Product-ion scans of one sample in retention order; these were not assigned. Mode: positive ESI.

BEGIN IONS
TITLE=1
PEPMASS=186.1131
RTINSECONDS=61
102.9142 82
106.9802 130
107.9791 101
114.9554 134
115.9856 158
116.9729 73
118.9081 135
123.9921 102
124.9918 245
125.9888 242
126.9862 84
133.9969 192
134.9201 103
136.9191 87
137.9278 99
139.9207 91
143.9584 81
144.9871 125
145.9861 280
146.9840 120
148.9765 89
150.9714 91
151.9437 86
152.9483 240
153.9595 652
154.9454 163
154.9940 999
155.9543 321
155.9914 570
156.9907 89
163.9566 69
166.9411 105
167.9377 214
168.9403 71
168.9775 69
169.9332 145
END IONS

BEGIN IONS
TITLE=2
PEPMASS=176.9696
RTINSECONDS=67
97.9940 194
101.0033 189
105.0685 81
106.9983 228
107.9949 100
116.0054 999
117.0027 97
125.0096 224
126.0103 57
137.0033 215
138.9965 72
146.0076 435
147.0029 128
148.0027 48
END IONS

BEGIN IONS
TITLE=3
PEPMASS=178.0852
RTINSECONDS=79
97.9959 104
99.9862 53
101.0027 241
107.0014 216
107.9955 53
108.9940 65
116.0051 999
117.0012 266
118.0001 58
120.0042 70
125.0108 246
126.0065 67
137.0027 296
146.0065 398
147.0053 64
148.0013 110
159.0062 94
178.0844 136
END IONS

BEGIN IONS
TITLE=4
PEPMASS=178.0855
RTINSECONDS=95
97.9933 100
101.0035 313
105.0746 61
106.9992 200
107.9967 91
108.9982 102
116.0045 999
117.0042 97
118.9969 63
121.0645 85
125.0106 87
137.0047 54
138.9933 53
140.0074 62
146.0066 394
147.0043 64
END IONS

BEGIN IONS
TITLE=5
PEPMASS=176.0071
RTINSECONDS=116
97.9956 212
106.9992 424
107.9919 115
116.0043 999
116.9992 59
118.0001 111
125.0086 205
127.0088 57
137.0006 325
146.0069 634
147.0065 112
END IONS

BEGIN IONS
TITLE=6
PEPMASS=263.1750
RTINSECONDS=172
105.0701 194
120.0790 92
121.0639 86
133.0988 68
145.0632 74
148.0815 48
185.1148 999
186.1192 87
187.1179 62
203.1203 47
217.1726 55
235.0633 78
248.2011 95
261.1962 67
261.2333 75
263.1754 295
END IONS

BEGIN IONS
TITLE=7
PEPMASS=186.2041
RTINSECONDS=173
100.1126 71
105.0661 99
115.1224 241
123.9918 62
140.0537 125
186.2038 999
END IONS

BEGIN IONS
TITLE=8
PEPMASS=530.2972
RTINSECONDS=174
120.0790 39
135.0983 40
172.1060 34
181.1335 265
182.1374 35
188.1452 37
198.1591 58
213.1419 34
217.1327 93
224.1376 77
225.1432 37
244.1647 90
245.1263 175
248.1721 35
257.1242 56
270.1440 645
271.1452 130
272.1500 39
274.1536 116
320.1569 33
326.2068 34
355.2331 69
365.2230 35
371.2104 89
373.2220 385
374.2243 50
383.2270 60
384.2328 42
399.2014 229
400.2065 42
401.2161 41
417.2112 153
418.2128 103
502.3018 92
503.3051 87
530.2952 999
END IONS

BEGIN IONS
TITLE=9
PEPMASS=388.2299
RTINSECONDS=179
105.0695 164
107.0855 86
119.0863 91
121.0649 75
131.0880 87
136.9743 74
137.0478 95
139.0396 65
140.0531 81
143.0845 64
148.1123 55
152.0503 121
152.0664 78
166.0652 70
184.0799 114
185.1162 114
204.0831 79
216.0843 90
220.0805 59
224.0670 77
232.1103 59
241.1401 73
244.1021 75
254.0968 65
255.0770 58
255.1093 62
256.1212 110
288.1361 58
338.1917 181
342.1575 57
345.1855 59
356.2042 75
359.1515 56
372.2396 70
386.2302 180
388.2313 999
END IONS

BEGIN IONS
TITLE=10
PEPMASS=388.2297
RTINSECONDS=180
91.0508 52
105.0674 146
107.0857 57
135.1146 103
137.0475 54
149.0949 82
152.0515 78
155.0879 51
189.1275 74
193.0681 71
202.0687 62
203.0769 100
204.0829 109
208.1259 67
215.1608 67
216.0858 98
220.0775 57
224.1149 72
229.1332 81
239.1781 69
241.1343 89
249.1966 50
256.1140 62
256.1881 75
268.1128 131
287.1757 62
294.1286 77
311.2087 67
328.9940 49
356.2017 62
368.2394 69
369.0698 73
371.1953 67
371.2238 60
386.2385 74
388.2302 999
END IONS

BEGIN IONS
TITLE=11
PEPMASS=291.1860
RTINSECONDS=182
103.0514 46
105.0691 318
106.0739 61
132.0773 69
166.0780 40
187.1223 44
188.1258 100
190.1199 40
209.0612 66
213.0922 41
214.0837 54
219.1936 68
229.0618 44
229.1040 48
229.1273 70
230.1385 42
245.2008 73
246.2061 42
258.1342 41
289.1039 40
289.1937 94
289.2251 146
291.1852 999
END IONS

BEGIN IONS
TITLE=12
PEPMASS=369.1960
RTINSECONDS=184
103.0566 61
105.0697 202
121.0601 78
126.1251 40
134.0977 58
140.0548 88
157.0960 62
174.0775 84
176.1026 60
182.0733 67
185.0926 63
204.1015 71
225.0889 144
257.1246 105
258.1319 59
265.1284 72
265.1987 37
273.1146 39
323.6525 70
334.2424 43
336.1244 43
367.0746 56
367.2349 79
369.1961 999
END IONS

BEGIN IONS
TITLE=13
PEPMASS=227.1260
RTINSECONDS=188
105.0718 73
140.0521 55
225.0939 51
227.1262 999
END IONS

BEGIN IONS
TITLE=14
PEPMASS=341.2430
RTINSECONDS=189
105.0683 70
113.0257 60
146.0960 102
211.1490 47
251.1011 68
263.1251 58
271.1674 102
325.2189 40
339.1231 51
341.2443 999
END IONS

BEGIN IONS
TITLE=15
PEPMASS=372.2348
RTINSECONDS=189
105.0682 999
113.0253 308
127.0533 228
143.0876 470
197.1291 246
229.1051 268
236.1209 235
241.9610 315
271.1632 319
305.1482 470
315.2150 384
317.3468 351
336.1750 279
370.1636 246
END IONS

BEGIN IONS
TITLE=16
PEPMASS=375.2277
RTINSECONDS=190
105.0699 97
106.0757 25
142.0849 35
145.0539 23
146.0975 28
185.0126 24
201.1415 37
202.0978 24
225.1595 23
256.1198 28
258.1839 34
271.1650 48
299.1249 24
305.1523 59
317.0953 43
373.1734 29
375.2279 999
END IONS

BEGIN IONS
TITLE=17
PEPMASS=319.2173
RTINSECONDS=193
103.0522 51
105.0692 354
143.0838 37
162.9724 126
179.0822 31
180.9848 43
182.9801 43
213.0920 44
215.1507 52
240.9886 61
304.2384 31
317.0985 32
317.2564 88
319.2181 999
END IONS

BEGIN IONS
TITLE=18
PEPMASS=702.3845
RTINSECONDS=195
105.0730 17
134.0964 9
198.0877 12
263.1443 9
283.1402 15
310.1770 35
316.1646 57
317.1607 9
331.1461 11
337.1906 22
338.1744 48
339.1765 18
348.1938 10
350.2058 12
381.2135 65
382.2200 20
387.2003 46
397.1864 40
398.1889 12
399.1900 9
409.2009 9
427.2210 16
440.2505 22
447.2202 12
456.2249 20
466.2638 15
523.2896 10
525.2504 9
525.3041 12
540.2771 13
699.8627 8
700.3318 10
700.4138 9
702.3858 999
END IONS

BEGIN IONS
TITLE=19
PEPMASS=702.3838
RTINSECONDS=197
134.0949 23
170.0363 16
251.1214 14
310.1803 19
316.1628 25
318.2040 36
319.2200 18
338.1721 60
339.1741 21
340.1899 37
364.0663 14
381.2154 43
382.2226 20
385.1976 32
386.1797 14
387.1980 39
388.2131 30
397.1871 26
427.2194 30
429.2372 61
440.2530 24
474.2963 14
541.2755 13
699.3016 13
700.3594 27
702.3846 999
END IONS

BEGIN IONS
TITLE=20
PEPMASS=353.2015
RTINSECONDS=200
103.0557 61
105.0703 339
106.0743 65
134.1001 59
181.0894 61
187.0858 106
196.0616 55
249.1370 132
351.1460 79
351.1811 97
351.2356 190
353.2007 999
END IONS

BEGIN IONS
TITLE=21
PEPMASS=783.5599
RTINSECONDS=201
333.2411 5
335.1974 6
373.2474 7
382.2524 11
382.7571 8
391.2567 14
483.0060 8
671.4331 20
672.4388 8
761.5499 5
765.5494 6
766.5593 6
780.3961 7
780.5475 9
781.0553 11
781.5495 10
783.5598 999
END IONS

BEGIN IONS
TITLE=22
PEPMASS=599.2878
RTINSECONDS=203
209.1129 118
360.1588 61
467.2398 76
477.2388 55
495.2384 150
509.2567 113
510.2539 76
525.2434 88
526.2531 130
567.2643 99
569.2562 80
597.2877 96
597.3583 86
599.2853 999
END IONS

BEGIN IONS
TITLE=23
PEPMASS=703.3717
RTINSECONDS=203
134.0965 69
195.1016 25
310.1767 26
316.1911 101
317.1962 56
318.1976 27
338.1730 329
339.1751 87
340.1799 24
355.2005 68
356.1804 31
381.2162 54
427.2213 999
428.2241 364
429.2259 45
450.2702 33
494.2621 156
495.2675 84
496.2657 25
512.2717 137
513.2728 42
525.3052 25
701.3670 20
703.3664 906
END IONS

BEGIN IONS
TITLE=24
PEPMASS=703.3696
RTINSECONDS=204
134.0965 62
195.0995 23
310.1808 27
316.1896 64
338.1729 299
339.1772 45
355.1979 49
356.2045 24
381.2160 26
409.2068 23
427.2210 999
428.2253 287
429.2282 35
438.2356 25
450.2731 26
451.2724 20
494.2635 156
495.2645 21
512.2750 109
513.2765 54
703.3693 680
END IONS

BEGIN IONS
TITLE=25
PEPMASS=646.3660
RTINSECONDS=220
134.0963 999
135.0999 135
140.0697 44
246.1197 78
270.1844 205
298.1790 727
299.1808 247
369.2197 129
454.2718 239
455.2736 107
646.3653 194
END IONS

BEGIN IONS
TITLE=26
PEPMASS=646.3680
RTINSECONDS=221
95.0845 29
109.0996 57
119.0725 50
134.0971 999
135.1000 99
140.0742 29
202.1260 42
246.1112 71
270.1866 141
271.1891 29
298.1808 890
299.1826 257
300.1883 23
369.2188 53
370.2225 29
454.2675 300
455.2735 116
643.2742 25
644.3405 26
646.3663 203
END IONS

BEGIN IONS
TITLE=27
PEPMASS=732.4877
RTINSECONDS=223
152.0712 21
195.1002 22
240.1961 36
262.1726 20
268.1909 100
269.1952 34
270.1958 14
290.1758 55
291.1761 14
381.2777 38
382.2758 36
383.2892 15
402.2741 14
403.2624 39
404.2613 20
420.2790 51
421.2862 21
488.3478 43
500.3495 17
528.3533 16
534.3580 61
535.3602 25
545.3698 29
546.3699 21
599.4542 119
600.4523 60
602.4648 17
615.4376 20
643.4393 245
644.4372 86
645.4324 28
646.4543 13
732.4875 999
END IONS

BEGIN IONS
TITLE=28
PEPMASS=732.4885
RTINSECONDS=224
115.0550 9
155.1098 10
207.1254 8
240.1971 15
241.2024 11
262.1745 8
268.1908 57
269.1967 29
270.1976 8
290.1741 35
291.1737 16
375.2580 11
381.2735 34
382.2784 26
402.2738 12
403.2552 31
420.2844 42
421.2863 14
465.3022 31
466.3065 16
488.3480 29
488.4053 8
489.3407 16
534.3500 28
535.3502 12
545.3665 30
546.3656 22
547.3843 10
599.4534 61
599.5523 13
600.4527 19
601.4493 9
643.4415 163
644.4406 51
661.4309 10
732.4886 999
END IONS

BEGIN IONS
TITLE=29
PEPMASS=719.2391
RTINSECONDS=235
330.2401 45
437.1903 69
491.2183 68
511.2346 103
512.2390 49
521.2151 40
536.2552 43
539.2310 303
540.2303 97
553.2462 72
554.2387 43
571.2398 49
573.2194 58
573.2795 55
574.2270 104
587.1946 299
588.2001 88
589.2006 57
597.2188 61
598.2264 81
600.2117 65
615.2324 56
616.2355 52
617.2314 66
620.2267 49
621.2534 65
632.2285 333
633.2321 107
634.2360 69
646.2604 45
647.2496 65
659.2217 61
660.2252 48
717.3205 58
717.3837 91
719.2403 999
END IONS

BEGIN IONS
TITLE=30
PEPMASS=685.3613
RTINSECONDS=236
134.0952 64
135.1029 61
156.0844 70
164.1062 51
298.1790 60
316.1657 74
320.1615 245
321.1654 179
363.2040 67
391.2072 54
409.2110 917
410.2114 297
420.2284 78
437.1902 58
476.2583 154
494.2643 219
495.2673 90
685.3634 999
END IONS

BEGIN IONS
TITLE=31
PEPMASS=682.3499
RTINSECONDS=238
134.0979 91
270.1845 52
273.1187 22
295.1670 33
298.1813 309
299.1833 45
320.1637 112
321.1647 23
337.1900 55
338.1912 27
349.2456 39
363.2047 22
369.2143 27
409.2097 999
410.2143 142
420.2282 21
432.2616 68
438.2033 30
454.2686 89
455.2723 45
476.2513 297
477.2583 51
492.2090 22
494.2630 681
495.2632 112
496.2743 24
682.3417 22
END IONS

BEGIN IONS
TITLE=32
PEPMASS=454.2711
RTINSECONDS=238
109.0992 81
134.0965 999
135.0986 72
270.1841 57
298.1781 630
299.1857 139
351.1631 78
369.2169 318
370.2271 105
454.2703 482
END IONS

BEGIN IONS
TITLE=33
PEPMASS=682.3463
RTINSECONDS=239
134.0959 107
270.1882 60
295.1658 26
298.1801 268
299.1822 50
320.1609 134
337.1882 42
349.2496 21
409.2095 999
410.2121 118
432.2637 85
454.2712 116
455.2741 34
476.2517 205
477.2546 42
494.2632 685
495.2651 101
END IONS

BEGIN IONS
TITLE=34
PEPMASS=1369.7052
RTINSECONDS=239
454.2606 36
477.2450 53
685.3527 107
686.3636 168
701.3202 169
702.3251 126
703.3279 44
707.3381 999
707.4312 72
708.3436 373
709.3436 90
710.3477 50
1364.6965 33
1365.6796 33
1369.6926 113
END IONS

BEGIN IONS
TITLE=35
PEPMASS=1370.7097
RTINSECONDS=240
476.2595 64
494.2586 46
685.3558 101
686.3586 57
701.3257 42
702.3215 45
707.3364 999
708.3412 430
709.3447 102
1370.7244 112
END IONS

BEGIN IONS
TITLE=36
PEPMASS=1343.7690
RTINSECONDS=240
134.0948 21
270.1859 33
295.1668 64
298.1797 250
299.1829 76
369.2163 21
432.2652 29
454.2695 232
455.2682 99
476.2518 112
477.2511 30
494.2615 125
495.2631 53
663.3717 174
664.3759 77
685.3564 999
686.3557 252
687.3623 25
END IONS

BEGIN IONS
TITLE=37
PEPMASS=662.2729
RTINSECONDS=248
119.0742 47
134.0963 795
135.1013 97
140.0721 30
179.0683 36
195.1038 65
210.1137 54
267.1678 27
268.1894 34
270.1867 161
290.1736 33
295.1657 131
298.1812 999
299.1852 223
304.2026 36
381.2657 28
403.2599 46
404.2607 35
454.2696 645
455.2711 355
456.2712 25
467.2474 31
495.2394 28
496.2373 33
508.2379 24
523.2725 43
534.3524 90
535.3605 83
536.3476 26
539.2669 66
553.2539 23
567.2646 65
568.2791 35
588.2444 62
589.2485 40
662.2733 241
END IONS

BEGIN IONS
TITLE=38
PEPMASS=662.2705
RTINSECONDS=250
134.0963 595
135.1013 64
164.1058 37
210.1114 144
270.1869 116
295.1664 122
296.1719 61
298.1807 999
299.1816 294
300.1825 53
369.2111 57
370.2186 43
403.2542 119
454.2698 503
455.2711 136
456.2802 34
534.3502 125
535.3508 64
567.2543 47
568.2629 44
662.2625 77
END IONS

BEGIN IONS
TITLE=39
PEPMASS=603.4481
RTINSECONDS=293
100.1110 50
222.1862 256
223.1928 89
250.1810 524
251.1845 162
336.1817 54
337.1039 53
363.2677 139
364.2757 78
601.2626 113
603.4464 999
END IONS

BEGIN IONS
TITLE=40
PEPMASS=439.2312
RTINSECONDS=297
97.0102 33
120.0782 45
134.0960 130
244.1341 99
262.1436 48
288.1350 28
439.2302 999
END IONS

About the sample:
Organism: Cyanobacteria
Acquired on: maXis
Study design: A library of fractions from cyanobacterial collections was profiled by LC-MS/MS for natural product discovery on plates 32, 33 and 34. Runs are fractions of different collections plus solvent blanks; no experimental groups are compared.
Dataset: Cyanobacteria Plate 32 33 34
Repository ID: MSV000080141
